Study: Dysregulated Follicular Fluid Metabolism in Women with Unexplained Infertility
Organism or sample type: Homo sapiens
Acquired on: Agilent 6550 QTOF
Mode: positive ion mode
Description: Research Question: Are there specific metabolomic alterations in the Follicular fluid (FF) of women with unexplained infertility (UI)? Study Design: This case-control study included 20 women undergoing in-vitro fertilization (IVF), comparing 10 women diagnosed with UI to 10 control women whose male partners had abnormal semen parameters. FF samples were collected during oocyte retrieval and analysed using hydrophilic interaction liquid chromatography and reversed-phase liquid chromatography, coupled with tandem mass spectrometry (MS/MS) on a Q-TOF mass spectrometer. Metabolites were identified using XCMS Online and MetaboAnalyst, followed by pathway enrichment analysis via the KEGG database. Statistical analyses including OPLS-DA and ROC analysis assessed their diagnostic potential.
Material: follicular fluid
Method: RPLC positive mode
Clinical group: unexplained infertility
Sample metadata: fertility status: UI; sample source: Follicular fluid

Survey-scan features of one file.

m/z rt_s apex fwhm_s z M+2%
256.2980 519 1.5e3 24 - -
242.2828 522 7.2e3 50 - -
558.2909 522 7.1e3 25 1 -
526.2919 522 7.0e3 31 - -
330.3341 522 6.3e3 30 - -
483.2451 522 5.2e3 25 - -
624.2756 522 3.5e3 23 - -
337.2712 522 3.5e3 66 - -
560.3465 522 3.0e3 23 - -
582.2906 522 2.5e3 37 - -
260.2352 522 2.4e3 37 - -
576.4064 522 2.4e3 25 - -
219.2095 522 2.0e3 91 - -
574.3132 522 1.9e3 16 - -
635.2334 522 1.8e3 15 - -
539.3102 527 6.2e3 34 2 -
778.9859 527 5.8e3 26 2 -
327.2993 527 5.6e3 30 - -
526.3239 527 5.2e3 25 - -
798.9740 527 3.8e3 23 2 -
279.6455 527 3.8e3 30 - -
452.3896 527 3.7e3 44 - -
502.3684 527 3.7e3 25 - -
485.3460 527 3.7e3 33 - -
564.3416 527 3.6e3 23 - -
989.6494 527 3.3e3 20 - -
407.3338 527 3.3e3 25 - -
227.1992 527 3.1e3 54 - -
790.9860 527 2.9e3 19 - -
551.3108 527 2.6e3 26 - -
361.3100 527 2.1e3 38 - -
526.3909 527 2.0e3 19 - -
588.2302 527 1.8e3 41 - -
590.3176 530 7.3e3 49 1 -
556.2821 530 3.1e3 52 - -
803.9578 530 3.0e3 15 1 -
620.4315 530 2.7e3 23 - -
468.3846 530 2.2e3 30 - -
777.9823 530 2.1e3 27 - -
422.3801 530 2.1e3 19 - -
239.1469 530 1.8e3 135 - -
473.3434 530 1.6e3 35 - -
530.3993 535 2.8e3 23 - -
570.4166 535 2.8e3 15 - -
124.9991 535 1.8e3 27 - -
448.3412 538 6.3e3 42 - -
529.3687 538 3.9e3 29 - -
765.9819 538 3.8e3 26 2 -
998.6528 538 3.7e3 26 - -
539.3451 538 3.4e3 26 - -
512.4123 538 2.9e3 33 - -
664.4573 538 2.7e3 26 - -
574.4232 538 2.3e3 26 - -
241.1787 538 2.1e3 34 - -
443.3335 538 2.0e3 19 - -
466.4057 538 1.9e3 22 - -
784.4670 538 1.8e3 26 2 -
613.4137 538 1.8e3 19 - -
551.3486 538 1.7e3 22 - -
794.9617 538 1.6e3 26 - -
553.3895 538 1.6e3 15 - -
821.9348 538 1.6e3 26 - -
597.4166 538 1.5e3 19 - -
791.9573 542 4.7e3 24 2 -
326.3028 542 4.1e3 42 - -
618.4476 542 2.6e3 21 - -
556.4376 542 2.4e3 37 - -
614.4416 542 2.3e3 26 - -
495.3830 542 2.2e3 51 - -
554.3581 542 1.8e3 34 - -
647.4309 542 1.8e3 14 - -
820.9352 542 1.7e3 22 - -
516.8137 542 1.7e3 24 - -
438.3747 542 1.6e3 24 - -
975.6690 545 6.5e3 25 1 -
590.4215 545 6.3e3 30 1 -
507.3229 545 6.2e3 41 2 -
573.3926 545 5.1e3 19 - -
438.2956 545 4.2e3 39 - -
768.4912 545 3.9e3 37 2 -
407.7650 545 2.8e3 21 - -
708.4837 545 2.5e3 21 - -
290.2812 545 2.2e3 24 - -
805.4609 545 1.9e3 26 - -
977.6830 549 6.7e3 23 1 -
497.2187 549 3.6e3 26 - -
788.9844 549 3.1e3 29 - -
283.1735 549 2.5e3 74 - -
449.3450 549 2.3e3 29 - -
282.2475 549 2.2e3 19 - -
171.1364 549 2.1e3 23 - -
658.4681 549 2.1e3 16 - -
600.4634 549 2.1e3 29 - -
574.2645 549 2.0e3 57 - -
595.3753 549 1.9e3 21 - -
634.4474 554 7.1e3 29 1 -
242.2461 554 5.9e3 37 - -
617.4209 554 5.5e3 29 - -
240.2667 554 5.4e3 29 - -
287.2348 554 5.0e3 36 - -
628.2174 554 3.5e3 55 - -
282.2194 554 3.3e3 39 - -
485.2814 554 3.1e3 15 - -
562.3614 554 2.5e3 22 - -
630.2150 554 2.5e3 48 - -
161.1310 554 2.4e3 39 - -
557.2920 554 2.3e3 38 - -
361.2611 554 1.9e3 15 - -
580.3556 554 1.9e3 33 - -
561.3179 554 1.7e3 15 - -
486.2843 554 1.7e3 18 - -
678.4730 556 7.6e3 29 1 -
580.2880 556 6.6e3 49 1 -
634.2335 556 5.3e3 59 1 65
560.3072 556 5.0e3 37 - -
661.4470 556 4.8e3 32 - -
319.1919 556 4.8e3 33 - -
592.3357 556 4.1e3 48 - -
371.2515 556 4.0e3 29 - -
377.2338 556 4.0e3 29 - -
353.3194 556 3.8e3 28 - -
327.2011 556 2.9e3 189 - -
570.4503 556 2.9e3 26 - -
280.6533 556 2.7e3 29 - -
281.2927 556 2.6e3 51 - -
692.1932 556 2.3e3 52 - -
706.4930 556 2.0e3 13 - -
553.4234 556 1.8e3 17 - -
378.2361 556 1.7e3 19 - -
683.4281 556 1.6e3 15 - -
352.3184 560 6.9e3 29 - -
602.2912 560 6.8e3 38 1 -
339.2864 560 5.8e3 28 1 -
327.2263 560 5.3e3 29 - -
485.2614 560 4.0e3 19 - -
337.2300 560 3.2e3 72 - -
554.2818 560 3.2e3 48 - -
451.3580 560 3.0e3 59 - -
464.3111 560 2.9e3 51 - -
165.1260 560 2.4e3 51 - -
369.2927 560 2.2e3 29 - -
395.2935 560 2.1e3 17 - -
137.1318 560 1.9e3 29 - -
694.1904 560 1.9e3 18 - -
474.3544 560 1.9e3 17 - -
343.1924 560 1.9e3 13 - -
391.3381 560 1.8e3 22 - -
137.0954 560 1.7e3 32 - -
284.3287 564 7.7e3 33 - -
384.1906 564 7.0e3 29 1 -
722.4990 564 6.5e3 33 1 -
504.3035 564 5.6e3 38 - -
357.2963 564 5.6e3 25 - -
337.2118 564 5.4e3 29 - -
596.2735 564 4.3e3 29 - -
345.2134 564 3.7e3 76 - -
204.0791 564 3.6e3 25 - -
698.3526 564 2.6e3 22 - -
353.2069 564 2.6e3 29 - -
321.2385 564 2.5e3 40 - -
289.2502 564 2.4e3 21 - -
367.1894 564 2.4e3 17 - -
502.4419 564 2.4e3 17 - -
414.3530 564 2.3e3 29 - -
139.1104 564 2.2e3 48 - -
219.1729 564 2.2e3 36 - -
335.2536 564 2.2e3 21 - -
734.4060 564 2.1e3 26 - -
362.2117 564 2.1e3 24 - -
308.2910 564 2.1e3 22 - -
354.2970 564 2.0e3 18 - -
411.2786 564 1.9e3 22 - -
329.2092 564 1.9e3 29 - -
356.3480 564 1.9e3 18 - -
395.3575 564 1.8e3 21 - -
257.1879 564 1.7e3 32 - -
295.1899 564 1.7e3 26 - -
393.2455 564 1.6e3 13 - -
271.2395 564 1.5e3 25 - -
441.3691 564 1.5e3 17 - -
247.2404 567 7.3e3 29 - -
415.3172 567 6.4e3 43 1 -
529.3261 567 5.7e3 41 2 -
354.3347 567 4.4e3 73 - -
407.3122 567 4.3e3 30 - -
705.4734 567 4.2e3 33 - -
394.3299 567 4.1e3 32 - -
409.3262 567 3.6e3 26 - -
321.2074 567 3.5e3 22 - -
594.3530 567 2.8e3 29 - -
381.2040 567 2.5e3 29 - -
356.3137 567 2.1e3 18 - -
614.4777 567 2.1e3 22 - -
378.2974 567 1.9e3 24 - -
181.1578 567 1.8e3 18 - -
300.2877 567 1.8e3 26 - -
437.2966 567 1.8e3 18 - -
415.2491 567 1.7e3 36 - -
425.3000 567 1.6e3 22 - -
399.3905 567 1.6e3 17 - -
348.2871 571 6.9e3 33 - -
432.4011 571 4.7e3 26 - -
766.5239 571 4.6e3 33 1 -
749.4991 571 2.8e3 32 - -
328.3181 571 2.7e3 29 - -
465.3557 571 2.5e3 22 - -
375.2870 571 2.3e3 22 - -
380.3130 571 1.9e3 24 - -
593.3390 571 1.9e3 25 - -
369.3399 571 1.6e3 18 - -
313.1856 571 1.5e3 26 - -
452.3735 574 6.8e3 33 - -
608.3186 574 5.7e3 29 - -
476.3722 574 4.7e3 52 - -
494.3565 574 3.6e3 18 - -
622.2647 574 3.3e3 37 - -
393.3425 574 3.0e3 25 - -
355.3312 574 2.9e3 40 - -
620.2767 574 2.6e3 26 - -
604.2505 574 2.6e3 37 - -
419.2906 574 2.5e3 19 - -
453.3677 574 2.1e3 25 - -
303.2664 574 2.0e3 19 - -
537.3654 574 2.0e3 22 - -
332.2879 578 6.9e3 26 - -
466.3267 578 6.2e3 29 1 -
281.6612 578 4.3e3 26 - -
358.3649 578 3.5e3 29 - -
528.4213 578 3.0e3 40 - -
590.3541 578 2.9e3 26 - -
382.3277 578 2.9e3 25 - -
370.3298 578 2.7e3 33 - -
107.0484 578 2.5e3 57 - -
177.1626 578 2.4e3 54 - -
563.3825 578 2.4e3 15 - -
660.2508 578 2.4e3 36 - -
583.3161 578 2.2e3 19 - -
433.2392 578 1.7e3 33 - -
656.2480 582 5.0e3 36 1 73
535.3524 582 4.9e3 25 2 -
572.3201 582 4.4e3 22 - -
356.2575 582 4.4e3 26 - -
810.5508 582 3.7e3 29 1 -
582.3122 582 3.6e3 30 - -
601.2959 582 3.4e3 29 - -
504.3841 582 2.9e3 15 - -
598.3819 582 2.4e3 19 - -
428.3156 582 2.3e3 19 - -
291.2668 582 2.2e3 29 - -
611.2821 582 1.9e3 40 - -
340.2403 582 1.6e3 30 - -
534.3887 586 7.4e3 22 - -
613.2552 586 6.5e3 33 1 40
371.2250 586 5.0e3 49 - -
396.3450 586 4.2e3 22 - -
722.2213 586 3.7e3 33 - -
716.2044 586 3.3e3 33 - -
714.2067 586 3.1e3 26 - -
309.2765 586 2.8e3 33 - -
275.2744 586 2.8e3 39 - -
356.3620 586 2.8e3 15 - -
854.5773 586 2.3e3 19 - -
193.1206 586 1.8e3 40 - -
498.4109 589 7.4e3 28 1 -
298.3436 589 5.2e3 39 - -
532.3716 589 4.7e3 31 - -
456.2399 589 4.6e3 32 - -
293.2819 589 4.4e3 32 - -
357.2761 589 4.2e3 26 - -
720.2233 589 4.1e3 30 - -
484.3935 589 3.9e3 33 - -
404.3180 589 3.8e3 29 - -
404.3678 589 3.8e3 19 - -
734.2607 589 3.1e3 26 - -
487.3365 589 2.5e3 29 - -
433.3293 589 2.4e3 33 - -
246.2396 589 2.2e3 33 - -
486.4111 593 6.9e3 38 - -
535.3937 593 6.6e3 41 - -
325.3091 593 6.4e3 23 - -
249.1833 593 5.9e3 92 - -
430.3293 593 4.3e3 17 - -
554.4368 593 4.0e3 43 - -
323.2550 593 3.6e3 53 - -
532.4501 593 3.6e3 22 - -
365.3017 593 3.4e3 17 - -
388.3786 593 3.3e3 14 - -
489.3529 593 3.2e3 36 - -
576.4000 593 3.1e3 20 - -
228.1947 593 3.0e3 17 - -
405.3326 593 2.4e3 29 - -
295.2606 593 2.3e3 54 - -
324.3237 597 6.5e3 30 - -
500.4264 597 6.0e3 27 - -
480.4022 597 5.9e3 16 - -
580.4528 597 5.8e3 33 1 -
384.3427 597 5.7e3 23 - -
319.2976 597 5.5e3 33 - -
429.3978 597 5.3e3 23 - -
454.3860 597 4.9e3 37 - -
575.0934 597 4.2e3 30 - -
532.4149 597 3.9e3 14 - -
417.3329 597 3.8e3 38 - -
518.4003 597 3.6e3 20 - -
441.3310 597 3.4e3 20 - -
462.3906 597 3.3e3 30 - -
618.4197 597 3.3e3 17 - -
533.3774 597 3.3e3 45 - -
467.3730 597 3.2e3 35 - -
424.3803 597 3.1e3 33 - -
600.4764 597 2.9e3 23 - -
822.4631 597 2.9e3 20 - -
578.4333 597 2.6e3 22 - -
544.4525 597 2.3e3 17 - -
422.3220 600 7.5e3 44 - -
491.3699 600 5.8e3 30 - -
556.4508 600 5.3e3 45 - -
632.4333 600 4.2e3 29 - -
714.3840 600 4.1e3 13 - -
560.4824 600 3.8e3 13 - -
153.0550 600 3.1e3 13 - -
177.1259 600 2.2e3 47 - -
920.5857 603 6.6e3 13 - -
254.2470 603 6.4e3 36 - -
561.4082 603 5.6e3 30 - -
163.0378 603 5.4e3 47 - -
443.4018 603 5.1e3 16 - -
378.3349 603 5.1e3 23 - -
469.3271 603 4.5e3 16 - -
226.2149 603 4.4e3 55 - -
752.3993 603 3.9e3 13 - -
408.3788 603 3.8e3 22 - -
212.1989 603 3.7e3 13 - -
383.2902 603 3.4e3 19 - -
261.1457 603 3.3e3 19 - -
695.3484 603 3.1e3 13 - -
395.3504 603 3.1e3 13 - -
432.3501 603 3.0e3 30 - -
392.3600 603 3.0e3 19 - -
515.3657 603 2.8e3 23 - -
268.2617 606 7.2e3 37 - -
240.2303 606 6.4e3 65 - -
517.3833 606 6.3e3 33 - -
296.2924 606 5.1e3 30 - -
205.0846 606 5.0e3 96 - -
647.6400 606 4.9e3 23 - -
572.4831 606 4.8e3 22 - -
377.3355 606 4.8e3 23 - -
541.3830 606 3.6e3 19 - -
452.3880 606 3.2e3 26 - -
710.3883 606 3.1e3 13 - -
477.3908 609 7.7e3 29 - -
459.3413 609 7.4e3 19 - -
501.3897 609 7.3e3 29 1 -
495.4099 609 6.8e3 22 - -
431.3475 609 6.1e3 37 - -
475.3747 609 5.9e3 44 - -
456.4004 609 5.7e3 26 - -
445.3639 609 5.2e3 56 - -
550.4432 609 3.7e3 16 - -
473.3564 609 3.6e3 41 - -
471.3413 609 3.3e3 23 - -
413.3364 609 3.3e3 23 - -
646.4505 609 3.2e3 16 - -
421.2682 609 2.9e3 13 - -
353.3396 613 6.9e3 20 - -
468.3997 613 6.6e3 33 - -
454.4204 613 6.4e3 36 - -
419.2321 613 6.1e3 20 - -
363.1694 613 5.8e3 20 - -
442.4207 613 4.7e3 26 - -
543.3974 613 4.1e3 20 - -
363.3203 613 4.0e3 33 - -
528.4563 613 3.6e3 33 - -
459.3772 613 3.6e3 27 - -
578.4201 613 3.4e3 16 - -
251.0452 613 3.1e3 13 - -
403.3539 616 7.6e3 47 - -
415.3543 616 7.5e3 50 - -
411.3790 616 7.0e3 33 - -
423.3792 616 6.8e3 20 - -
127.0994 616 6.8e3 46 - -
404.3521 616 6.5e3 30 - -
163.1471 616 6.3e3 44 - -
654.5266 616 6.3e3 23 - -
497.4281 616 6.1e3 27 - -
508.4320 616 5.5e3 40 - -
389.3382 616 4.8e3 40 - -
660.4641 616 4.7e3 33 - -
295.2245 616 4.6e3 36 - -
181.1575 616 4.6e3 23 - -
634.4980 616 4.5e3 24 - -
352.3546 616 4.4e3 17 - -
658.5518 616 4.4e3 17 - -
368.2316 616 4.3e3 17 - -
261.2190 616 4.2e3 30 - -
652.5070 616 4.1e3 23 - -
293.1727 616 4.1e3 17 - -
467.3786 616 3.8e3 17 - -
189.1621 616 3.6e3 44 - -
